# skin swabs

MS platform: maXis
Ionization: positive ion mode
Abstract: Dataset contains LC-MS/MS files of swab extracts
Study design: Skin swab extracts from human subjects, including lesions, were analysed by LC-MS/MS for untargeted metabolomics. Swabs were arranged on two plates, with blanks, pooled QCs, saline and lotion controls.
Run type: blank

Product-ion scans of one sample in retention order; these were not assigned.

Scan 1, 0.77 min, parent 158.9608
97.9726 556
113.9632 999
117.9343 306
131.9746 269
141.9179 71
141.9583 551
142.0051 490
146.9589 254
148.0179 330

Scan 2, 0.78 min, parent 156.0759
83.0199 49
156.0781 999

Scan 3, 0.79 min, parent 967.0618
153.0516 25
224.0892 29
247.9268 26
322.9287 26
339.9355 30
454.9404 20
543.9539 29
554.9969 18
565.9580 32
642.5167 22
677.9829 25
678.9713 30
790.0065 103
790.9923 30
879.1562 40
921.8746 29
922.0038 999
923.0242 109

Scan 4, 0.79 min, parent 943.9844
280.8573 230
522.7844 104
538.5908 147
542.5757 88
602.5851 238
623.4009 70
644.5914 104
736.5520 104
861.4184 91
867.5245 91
943.9920 999

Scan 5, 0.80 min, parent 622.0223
225.9344 420
229.9173 514
252.9311 999
267.9405 343
269.9411 473
270.9299 573
292.9464 396
329.9604 343
331.9445 325
333.0051 290
333.9364 432
369.9717 443
393.9852 301
413.9746 260
539.9971 526
558.0192 709
582.7021 432
588.6013 337

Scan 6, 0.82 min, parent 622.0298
249.8987 53
252.9304 47
290.9227 56
291.9318 43
309.9508 105
334.9089 41
393.9969 52
413.9648 56
436.8416 78
445.1195 43
455.9878 65
458.0007 47
475.9893 51
477.9814 59
498.7135 43
499.7558 54
558.0092 84
622.0318 999

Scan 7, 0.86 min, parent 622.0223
206.1320 88
226.9814 73
228.8998 59
268.9846 66
271.9908 69
291.9609 83
312.9478 77
331.9553 58
332.9570 72
352.9356 66
375.9101 52
393.9690 63
395.9819 75
457.9907 60
476.0027 111
476.0246 90
478.0241 75
622.0305 999

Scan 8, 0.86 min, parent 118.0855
107.5203 171
118.0881 999

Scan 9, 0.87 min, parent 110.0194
87.0032 322
89.5065 262
89.5618 99
98.5137 999
98.5927 33
110.0202 388

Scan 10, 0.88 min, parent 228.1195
100.9312 999

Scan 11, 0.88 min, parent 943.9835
228.1181 167
234.9046 32
350.9406 113
397.1781 47
590.5533 43
602.1837 113
687.4916 97
689.7784 95
787.4665 110
838.4125 117
868.9406 106
874.5926 83
943.9871 999

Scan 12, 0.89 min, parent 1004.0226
228.1167 41
374.7477 179
627.7070 162
741.8184 348
844.4788 100
848.4863 79
849.2214 134
849.2748 121
943.9846 999
944.9901 114
946.0084 245
958.0270 79

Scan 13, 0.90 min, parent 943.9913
140.0722 202
228.1171 195
468.4753 40
482.3575 25
600.5623 146
608.4713 61
665.9904 102
702.5833 76
740.3135 85
749.6564 89
763.0598 159
841.8568 72
943.9897 999

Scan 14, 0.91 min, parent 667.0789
274.9176 85
290.8812 103
309.9435 126
332.9994 95
346.8258 114
393.9684 120
553.8356 62
579.0383 98
581.6999 103
621.9699 87
622.0334 999
622.5842 33
623.0217 177
624.0140 62

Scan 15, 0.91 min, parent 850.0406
186.0160 78
228.1322 206
240.9813 181
256.2425 206
299.9379 142
323.8655 56
388.9787 147
488.6894 147
530.7046 173
563.9754 150
636.0862 184
644.9890 122
675.2004 203
675.9948 170
676.9734 206
727.7140 242
808.0027 999
809.9897 300

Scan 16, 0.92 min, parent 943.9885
190.0217 103
221.0737 100
228.1150 77
428.6730 28
474.7214 23
556.7813 81
669.2439 50
677.9685 62
738.5522 27
738.5914 16
822.4242 29
898.0332 33
902.1166 55
943.9950 999

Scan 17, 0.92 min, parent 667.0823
245.9515 194
249.9361 106
269.9273 106
303.9486 135
336.8503 155
336.9503 102
417.9559 138
427.7675 95
431.9750 84
434.9839 169
456.9972 101
475.0137 113
521.0037 88
533.8785 178
558.0329 122
622.0291 999
623.0197 343
650.0497 110

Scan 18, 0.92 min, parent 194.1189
120.0493 295
194.1185 999

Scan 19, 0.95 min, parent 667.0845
227.9259 57
228.1231 67
267.9417 71
271.9240 94
272.9307 106
353.9602 45
378.7388 59
393.9543 58
413.1176 54
415.9708 46
478.0018 81
478.9946 89
497.8407 42
540.0085 116
541.0259 110
622.0304 999
623.0311 131
629.2861 59

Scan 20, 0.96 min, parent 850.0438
228.1184 463
249.8984 444
299.9280 251
364.7400 177
391.9420 235
417.8758 355
563.9532 255
571.8677 297
606.5574 208
606.7806 189
619.1232 289
675.9875 278
680.8344 189
714.5743 239
807.9883 999
808.0457 220
809.0125 633
850.0446 220

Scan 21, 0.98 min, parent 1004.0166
228.1293 97
658.6978 70
670.8610 163
718.8594 80
757.6627 125
914.4285 105
943.8924 74
943.9991 999
944.9872 376
957.9977 131
959.7225 105
965.4677 105
985.0121 155

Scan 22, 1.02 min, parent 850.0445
224.8740 240
297.9315 145
317.9345 122
359.9469 240
456.3203 335
519.9912 92
532.7075 135
643.7530 36
655.9723 223
675.9733 158
721.9601 108
757.7113 125
771.9384 223
808.0164 999
808.9919 230
840.8488 105

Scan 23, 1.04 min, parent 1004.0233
187.1095 162
228.1161 149
229.1216 114
314.8322 85
416.9856 136
510.9715 31
619.8940 66
630.9219 57
724.6035 77
826.5187 83
852.0130 100
858.5984 127
925.2251 46
943.9967 999
944.9911 127
945.8212 37
945.9941 61

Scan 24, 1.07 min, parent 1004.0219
228.1190 125
313.1848 95
503.8445 98
629.7935 33
690.6600 95
759.8239 15
784.9240 79
787.8960 68
867.6273 41
925.8891 85
943.8321 65
943.9832 999
944.1354 88
944.9475 147
945.0143 114
945.9840 88
946.8903 18
952.1929 119

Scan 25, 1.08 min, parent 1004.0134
206.1438 305
590.0552 76
592.5317 145
728.0664 202
768.7827 252
944.0004 999
945.0093 629
947.0364 195
947.9121 84
948.3090 84
949.2331 53
985.0153 191

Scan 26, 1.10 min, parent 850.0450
228.1237 320
256.1119 221
340.0221 49
415.9255 135
482.0002 150
503.8809 47
534.9494 180
563.9594 84
564.9694 207
615.8360 145
670.6268 143
676.9895 98
702.7537 175
760.6896 135
776.9050 84
807.9948 999
808.9777 300
850.0500 561

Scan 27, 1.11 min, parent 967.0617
227.9314 22
249.9242 21
320.9129 27
341.9323 15
431.9418 18
453.9450 17
545.9469 29
565.9692 38
657.9651 22
677.9717 52
679.0114 13
770.0140 13
789.9835 128
790.9835 21
921.8513 18
922.0067 999
923.0139 208
923.9965 23

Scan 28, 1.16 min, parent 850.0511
155.0027 162
175.0354 234
225.9361 238
228.1217 286
270.0461 258
297.9237 134
426.8114 100
445.6656 148
460.0037 210
648.5463 145
655.9670 148
682.5313 152
714.4351 103
751.6492 38
808.0046 999
808.9521 145
809.9271 79
813.9142 114

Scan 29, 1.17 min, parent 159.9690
97.9702 382
117.9578 109
128.9593 183
129.0545 45
131.9718 69
137.9996 94
141.9599 486
156.9839 134
159.9669 999

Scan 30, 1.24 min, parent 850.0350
225.8160 179
228.1208 263
229.1281 160
248.9273 343
256.1151 208
297.9225 160
317.9426 327
535.7766 176
536.7421 157
552.0024 192
563.9689 128
644.0088 138
657.7374 192
676.9525 295
758.9102 247
766.8270 131
807.9981 999
810.0899 77

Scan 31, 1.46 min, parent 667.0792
248.9139 90
289.9439 101
331.9467 92
334.9370 76
351.9666 98
370.9482 58
393.9750 56
415.9731 76
438.7191 73
461.9336 65
477.9799 60
540.0157 261
558.0168 82
560.7915 96
622.0317 999
623.0261 241
623.4568 54
624.0212 82

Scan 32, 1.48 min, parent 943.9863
228.1197 55
377.8800 38
459.1860 59
473.9784 114
495.7949 81
606.7071 58
656.9724 27
684.0372 25
711.6445 46
783.9825 49
813.6872 54
829.5074 61
860.8936 59
943.9850 999

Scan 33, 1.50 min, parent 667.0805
269.9312 64
274.8155 91
274.9408 151
291.9988 82
345.0919 126
351.9537 65
373.9650 86
386.7115 93
393.9731 91
401.9315 80
415.9565 95
456.0067 77
477.9958 74
580.9565 79
622.0259 999
622.0795 112
623.0083 99
624.0433 69

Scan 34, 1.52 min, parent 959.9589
341.9317 694
366.7260 435
667.8211 470
815.5336 999
849.9083 634
855.8865 752
868.6689 364
887.4963 494
902.4562 388
922.0239 658

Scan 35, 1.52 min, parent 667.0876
244.9288 131
246.9088 137
287.9453 78
393.9622 77
429.9297 67
452.9405 77
455.9881 127
475.9794 90
540.0044 121
558.0191 64
558.9996 86
579.5684 119
620.1858 80
622.0286 999
622.1396 64
623.0370 377
624.0478 52
624.1030 79

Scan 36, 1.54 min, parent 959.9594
345.0060 386
521.0793 317
545.7335 141
577.4124 141
625.9120 253
627.2719 424
871.8243 129
925.0737 197
959.9705 999

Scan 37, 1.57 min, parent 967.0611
229.9181 24
236.9648 15
250.9188 21
319.9282 18
321.9333 48
341.9310 14
413.9555 18
451.9406 16
453.9426 22
454.9498 19
554.9464 15
565.9617 28
631.4224 17
677.9788 63
789.9908 101
922.0090 999
923.0090 211
924.0139 33

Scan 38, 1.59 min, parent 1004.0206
228.1175 100
358.7115 62
598.7336 50
623.7751 31
713.5146 67
796.0021 61
800.6254 65
897.6706 65
901.5256 30
932.5620 67
943.9047 70
943.9875 999
944.9883 550
945.0557 81
950.7028 20
957.9830 37
985.0060 60
993.6074 80

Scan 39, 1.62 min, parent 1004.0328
364.7693 68
373.0274 124
376.0534 113
523.0004 51
624.6463 105
858.0162 71
864.4902 85
873.7607 83
889.1787 125
934.7958 42
943.9886 999
945.0169 493
946.3959 36

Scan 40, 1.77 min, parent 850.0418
139.0420 135
226.1091 305
228.1281 276
333.9396 148
541.9578 91
564.9497 88
584.9767 80
622.6329 153
644.0140 267
658.7144 141
675.9643 115
698.6128 155
739.5227 49
807.9995 999
808.9976 137
850.0501 108

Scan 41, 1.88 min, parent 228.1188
80.9480 836
103.0708 573
125.0974 550
149.0641 999
151.0627 573
187.9206 542

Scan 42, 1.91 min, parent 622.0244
227.9263 38
247.9305 35
250.9351 38
253.9066 34
267.9394 54
287.9464 34
290.9521 35
291.9359 45
309.9738 34
311.9501 48
353.8376 33
455.9962 33
496.0849 38
502.8769 41
540.0081 110
558.0164 43
586.9138 34
622.0308 999

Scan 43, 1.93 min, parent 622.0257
186.9792 53
227.9286 71
228.1123 56
229.9193 48
247.0905 60
250.9185 62
311.9388 135
331.9478 57
380.8466 63
420.8521 48
455.9865 48
475.9886 90
477.9946 149
526.7520 56
539.9521 48
540.0124 160
583.0561 59
622.0305 999

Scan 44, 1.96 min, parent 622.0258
211.9614 132
225.9276 90
267.9452 205
268.9846 80
271.9501 83
285.9448 118
288.9285 111
291.9652 98
309.9522 106
310.0151 114
331.9469 80
351.9763 96
353.9419 126
456.0392 81
477.9948 134
493.9996 92
567.8828 85
622.0317 999

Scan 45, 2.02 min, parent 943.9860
226.1013 84
228.1244 100
525.6973 90
533.8790 43
552.6458 79
580.3101 43
701.7379 138
702.6937 91
943.9941 999

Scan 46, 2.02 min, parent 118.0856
117.5911 169
118.0865 999
118.2242 51

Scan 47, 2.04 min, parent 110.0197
87.0054 569
98.9670 65
99.9495 434
100.9628 123
110.0179 999

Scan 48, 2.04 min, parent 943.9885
230.8539 67
330.2750 53
426.6877 48
540.7291 108
558.7861 85
608.7804 71
620.9663 102
647.7710 84
773.9716 109
794.5425 94
818.9521 52
861.5458 64
899.8070 94
907.5513 67
943.9941 999

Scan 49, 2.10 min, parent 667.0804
203.9886 110
228.1295 65
250.9747 61
267.9443 82
300.9753 95
300.9879 94
336.9555 82
367.8954 78
406.8382 109
434.9678 62
515.0793 84
539.9982 76
588.8156 111
621.9008 63
622.0317 999
623.0248 142
628.8231 35
646.9843 37

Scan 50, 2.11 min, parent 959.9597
433.2349 373
476.7536 160
543.8392 129
569.8820 533
593.9644 200
615.1885 49
622.9471 204
680.7413 209
684.6880 235
774.9090 204
830.5066 182
863.1908 311
889.2184 298
899.2113 298
911.4019 80
929.1224 182
959.9500 999

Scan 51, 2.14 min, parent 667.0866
228.1238 57
248.9200 82
289.9381 68
351.9732 165
395.9738 86
396.0670 82
475.9906 159
477.9811 67
534.7847 62
540.0106 111
558.0216 117
577.8503 73
588.9150 122
622.0252 999
622.7939 70
622.9924 113
623.0531 60
624.0374 151

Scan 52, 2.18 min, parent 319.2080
171.1004 999
171.1420 156
233.0697 104
301.2186 122
302.0887 129

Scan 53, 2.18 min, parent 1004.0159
80.9482 270
143.0545 150
163.0378 193
228.1229 365
343.9206 136
443.9869 106
523.8771 168
541.7379 102
595.8294 143
622.8080 106
753.5959 217
811.9209 93
815.5414 204
843.7176 145
871.8046 136
943.9886 999
944.9724 217
986.0258 116

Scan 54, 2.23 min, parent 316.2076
123.1151 346
133.0443 52
184.1683 251
193.0147 450
255.1170 272
292.0161 346
300.0265 242
305.9327 294
314.2223 380
316.2118 999

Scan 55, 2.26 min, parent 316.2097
102.0953 68
123.1166 81
159.1144 69
268.9215 48
275.8370 101
316.2115 999

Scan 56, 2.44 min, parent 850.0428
447.7946 152
477.9046 165
543.9585 181
563.9709 465
581.5662 111
587.1215 114
625.5619 142
694.9997 157
695.9818 186
715.1837 181
717.3060 95
743.9652 132
793.4971 98
808.0001 999
808.9791 134
812.1390 126
819.0580 114
850.0489 170

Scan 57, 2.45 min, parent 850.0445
236.9574 254
237.9745 134
247.9305 143
283.9504 109
304.9261 141
333.9764 227
484.8086 155
543.9150 162
622.7556 113
624.0367 147
635.9727 105
644.1943 120
683.7526 162
721.1330 136
807.9382 172
808.0080 999
809.0161 153
850.0358 233

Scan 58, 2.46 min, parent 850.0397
228.1200 400
265.9452 191
319.9422 124
396.1296 128
513.9420 128
523.0540 119
546.2047 128
555.9467 119
560.9928 182
563.9672 135
583.5287 119
647.9363 153
689.3595 146
718.9341 142
796.8424 178
808.0039 999
808.1814 203
850.0500 310

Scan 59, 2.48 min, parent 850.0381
226.1101 208
228.1181 418
339.9474 129
377.9376 129
421.8438 202
428.1599 144
455.0043 147
473.8210 141
523.9594 169
563.9439 247
628.8194 223
653.0851 132
675.9919 135
735.8990 205
787.9623 178
808.0043 999
812.8856 178
850.0273 171

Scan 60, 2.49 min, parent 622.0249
164.9551 57
184.1519 58
214.9960 46
226.9143 48
244.1289 45
287.0191 47
289.9461 60
331.9525 103
351.9503 53
353.9622 41
393.9724 53
477.9901 71
486.9480 57
502.0666 43
540.0063 108
584.8718 68
618.0836 45
622.0294 999

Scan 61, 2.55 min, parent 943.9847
171.1009 206
357.0252 110
357.0618 138
487.8662 70
557.1163 66
581.9079 46
627.8807 162
638.0031 130
656.5939 72
717.6575 165
741.7220 127
782.9628 79
793.7077 105
844.5843 149
869.9745 90
887.1512 70
927.1083 64
943.9940 999

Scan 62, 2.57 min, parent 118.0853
91.0644 140
102.0442 133
118.0848 999

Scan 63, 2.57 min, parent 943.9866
307.9394 85
434.9388 89
511.8930 142
559.6694 62
566.0829 98
620.7082 84
639.7549 73
712.5974 69
720.7465 107
728.6711 93
762.7280 89
767.0784 71
787.1243 135
832.6629 87
834.4211 94
838.9432 119
904.8292 73
943.9928 999

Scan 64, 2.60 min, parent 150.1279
131.9989 85
150.1296 999

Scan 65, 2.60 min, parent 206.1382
102.0535 75
158.9592 53
164.9610 74
170.1195 71
188.1300 118
206.1412 999

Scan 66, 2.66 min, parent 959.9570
306.7709 123
414.2208 112
481.9581 177
506.8493 242
662.7072 95
667.9467 201
703.8282 140
772.7159 170
781.9952 92
782.7529 256
823.4328 293
867.8607 58
872.6292 119
894.4597 48
906.8129 232
927.1530 89
953.9069 126
959.9687 999

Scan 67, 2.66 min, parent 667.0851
185.9539 185
229.9187 168
274.9272 266
287.9508 146
294.9371 175
351.9488 153
358.7963 153
379.9982 168
393.0770 139
395.9556 137
403.8625 201
420.7102 163
425.2118 218
475.9842 177
478.0024 254
553.7872 156
622.0303 999
623.0212 410

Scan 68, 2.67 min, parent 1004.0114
426.7059 109
533.7803 100
625.4451 34
724.6959 49
871.6894 33
902.8653 64
907.9230 58
912.4722 36
914.7529 86
943.9924 999
944.4565 50
944.6885 21
944.8373 105
945.0064 426
946.2357 34
949.3667 61
985.0087 72
993.6738 52

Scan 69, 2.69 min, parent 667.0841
86.9567 118
245.2591 88
247.7283 86
247.9622 101
248.1840 48
248.7746 40
291.9391 82
311.1828 109
347.9003 146
351.9565 115
393.8639 48
413.9818 116
433.2549 54
525.1207 70
540.0169 43
622.0295 999
622.7099 28
623.0222 64

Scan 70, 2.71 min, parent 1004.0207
354.8660 65
388.1600 114
446.9668 54
493.1959 81
587.1921 52
614.8917 60
693.7376 77
776.7360 93
781.7167 69
803.9524 118
825.2377 52
871.6982 93
881.7349 93
919.9825 88
943.9866 999
945.0125 156
946.0015 87
959.8357 61

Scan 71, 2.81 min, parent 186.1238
107.9467 180
112.1185 225
114.9547 277
124.9620 311
127.0929 315
142.1264 318
145.1010 297
163.1176 999
164.1132 315
181.9504 173

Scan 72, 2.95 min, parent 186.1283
75.0288 456
83.0834 450
89.0420 132
95.0181 401
127.0937 368
145.1038 423
146.9639 434
163.1128 999
163.9357 505
163.9656 346
164.1153 478
165.1092 439
168.1188 494
172.0458 340

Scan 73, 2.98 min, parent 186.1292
114.9776 176
140.0821 372
145.1037 395
149.1113 425
158.1274 163
163.1127 999
168.1047 166

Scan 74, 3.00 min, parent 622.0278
168.0025 89
228.1231 115
230.1083 56
248.9894 62
251.0023 65
288.9268 60
311.9453 55
331.9547 59
368.0115 70
371.9893 79
413.9595 69
451.4951 76
475.9963 112
477.9935 148
514.2253 71
518.0042 63
540.0027 100
622.0264 999
